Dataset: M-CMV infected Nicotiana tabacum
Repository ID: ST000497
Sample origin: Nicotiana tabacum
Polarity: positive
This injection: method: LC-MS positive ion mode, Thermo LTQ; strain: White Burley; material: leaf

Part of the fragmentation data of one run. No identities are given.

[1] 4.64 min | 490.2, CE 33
large (15-100%) | 473.3

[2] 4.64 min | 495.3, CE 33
large (15-100%) | 255.1,327.2,328.2,404.3,420.2,448.3,459.1,462.4,476.6,477.3,478.3
small (0-15%) | 256.1,269.1,279.3,326.3,329.4,331.2,345.4,362.7,405.5,406.3,413.2,421.5,449.3,450.4,451.4,474.7,480.0

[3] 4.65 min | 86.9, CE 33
large (15-100%) | 86.0,86.9

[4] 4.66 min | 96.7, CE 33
large (15-100%) | 95.9,97.0

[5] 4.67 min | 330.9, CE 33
large (15-100%) | 257.3,295.4,298.2,312.3,313.1,314.2
small (0-15%) | 122.1,193.0,208.1,255.2,256.6,263.3,264.3,265.1,266.4,268.2,269.3,274.1,277.3,283.4,284.5,285.3,286.3,294.3,299.4,303.2,315.5,316.6

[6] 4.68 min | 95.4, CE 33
large (15-100%) | 94.9

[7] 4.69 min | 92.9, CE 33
large (15-100%) | 92.9
small (0-15%) | 61.1,74.9

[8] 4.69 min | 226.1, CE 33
large (15-100%) | 208.3,209.1
small (0-15%) | 159.0,179.0,193.0,197.1,207.1

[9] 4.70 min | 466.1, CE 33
large (15-100%) | 258.3,259.1,295.0
small (0-15%) | 137.0,150.0,161.3,177.1,178.0,223.0,241.0,251.2,257.4,269.3,277.0,281.1,282.2,287.1,288.3,289.4,317.1,330.0,334.0,419.9,431.3,433.3,446.9,447.8,448.8

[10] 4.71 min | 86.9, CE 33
large (15-100%) | 85.9,87.0

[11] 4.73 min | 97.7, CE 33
large (15-100%) | 98.0
small (0-15%) | 54.9,69.0,70.0

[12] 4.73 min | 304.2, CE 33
large (15-100%) | 199.1,286.7
small (0-15%) | 285.2

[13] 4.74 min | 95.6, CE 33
large (15-100%) | 95.8
small (0-15%) | 67.0

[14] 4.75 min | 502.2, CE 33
large (15-100%) | 269.3,287.1,305.2,449.3
small (0-15%) | 173.1,175.1,185.2,191.0,193.2,199.2,203.2,207.3,213.3,221.1,229.2,231.2,243.3,259.3,286.4,304.4,383.4,413.3,430.9,431.6,466.8,467.5,483.4,484.3

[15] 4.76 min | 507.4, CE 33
large (15-100%) | 203.0,327.4,328.4,329.4,460.3,461.4,489.4
small (0-15%) | 309.3,330.4,490.5

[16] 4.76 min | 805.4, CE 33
large (15-100%) | 611.4,643.4,773.4
small (0-15%) | 610.8,771.7

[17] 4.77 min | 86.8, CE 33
large (15-100%) | 86.8
small (0-15%) | 68.9

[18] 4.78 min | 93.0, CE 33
large (15-100%) | 93.0
small (0-15%) | 60.8

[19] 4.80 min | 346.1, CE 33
large (15-100%) | 154.9,172.9,213.1,275.2,293.2,311.1
small (0-15%) | 109.0,195.1,257.3,300.2,310.4,327.2,328.4,329.3

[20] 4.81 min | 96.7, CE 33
large (15-100%) | 96.8
small (0-15%) | 55.0,68.9,79.1,94.9

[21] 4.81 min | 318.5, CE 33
large (15-100%) | 256.4,257.4
small (0-15%) | 300.4

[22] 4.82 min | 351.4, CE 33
large (15-100%) | 235.1,281.1,333.3,334.3
small (0-15%) | 236.2,253.2,282.2,315.3

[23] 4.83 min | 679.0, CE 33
large (15-100%) | 351.3
small (0-15%) | 235.1,315.4,333.5,563.3,643.4,661.6

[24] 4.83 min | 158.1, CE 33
large (15-100%) | 102.0,158.1
small (0-15%) | 56.9,103.1,116.0,139.0

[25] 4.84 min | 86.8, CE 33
large (15-100%) | 85.9,86.9

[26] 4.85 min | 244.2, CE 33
large (15-100%) | 226.1

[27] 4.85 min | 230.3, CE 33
large (15-100%) | 212.2,213.2
small (0-15%) | 84.9

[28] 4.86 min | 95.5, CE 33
large (15-100%) | 94.9,95.8

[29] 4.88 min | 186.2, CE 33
large (15-100%) | 56.8,71.0,84.9,110.0,167.0,168.0,169.0
small (0-15%) | 68.9,99.0,112.9,126.9,139.1,149.1,151.1,153.1,153.9,157.0

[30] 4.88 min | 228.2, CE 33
large (15-100%) | 175.1,193.0,210.3,211.2
small (0-15%) | 94.9,97.1,109.0,133.1,147.0,151.0,159.0,212.2

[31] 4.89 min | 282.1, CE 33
large (15-100%) | 250.2
small (0-15%) | 251.2

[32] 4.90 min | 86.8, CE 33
large (15-100%) | 86.8
small (0-15%) | 59.0

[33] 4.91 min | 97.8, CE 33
large (15-100%) | 97.9
small (0-15%) | 69.0,95.0

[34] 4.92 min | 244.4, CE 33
large (15-100%) | 84.9,225.1,226.2,227.1
small (0-15%) | 107.8,121.1,158.9,171.2,174.9,176.0,177.0,185.2,189.2,197.4,198.1,199.2,201.2,207.0,208.0,209.2,210.8,211.7,212.4,213.0,214.7,216.0,228.2,233.0

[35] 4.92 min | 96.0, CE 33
large (15-100%) | 94.9,95.9

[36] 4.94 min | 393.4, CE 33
large (15-100%) | 361.3,362.4

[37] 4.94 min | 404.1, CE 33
large (15-100%) | 387.2
small (0-15%) | 369.3

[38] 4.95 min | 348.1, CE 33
large (15-100%) | 212.9,295.2
small (0-15%) | 173.0,195.2,312.4,313.1

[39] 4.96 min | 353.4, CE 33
large (15-100%) | 235.1,325.2,326.2,335.3,336.5
small (0-15%) | 236.1,253.0,316.1,317.3,318.3,324.3

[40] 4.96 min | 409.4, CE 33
large (15-100%) | 289.2
small (0-15%) | 225.3,229.0,290.2,322.9,325.1,363.2,364.5,372.5,373.3,378.7,379.4,380.3,391.2,392.3

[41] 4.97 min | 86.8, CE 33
large (15-100%) | 86.8
small (0-15%) | 69.0

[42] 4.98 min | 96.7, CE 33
large (15-100%) | 95.9,96.8

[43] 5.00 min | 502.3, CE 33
large (15-100%) | 269.4,287.3,305.3
small (0-15%) | 189.3,207.1,213.2,227.3,229.3,259.4,395.4,431.4,448.7,449.4,466.5,467.3,483.8

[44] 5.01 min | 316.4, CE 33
large (15-100%) | 106.0,298.4,299.3
small (0-15%) | 107.1,245.3,254.5,256.4,261.3,272.3,280.4,281.4,297.3

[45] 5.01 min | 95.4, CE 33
large (15-100%) | 94.9,95.9

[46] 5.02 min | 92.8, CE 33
large (15-100%) | 92.9
small (0-15%) | 59.9,60.9,75.0

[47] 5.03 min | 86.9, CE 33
large (15-100%) | 85.9,86.9

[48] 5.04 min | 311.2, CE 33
large (15-100%) | 237.1,255.2,293.1

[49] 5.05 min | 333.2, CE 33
large (15-100%) | 277.2,284.4,315.3
small (0-15%) | 234.1,278.3,285.5,314.4,316.4

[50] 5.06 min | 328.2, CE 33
large (15-100%) | 275.3,293.1
small (0-15%) | 192.1,309.3,310.3,311.3

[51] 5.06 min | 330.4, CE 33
large (15-100%) | 294.0,312.4,313.5
small (0-15%) | 102.0,106.0,276.2,286.4,295.1
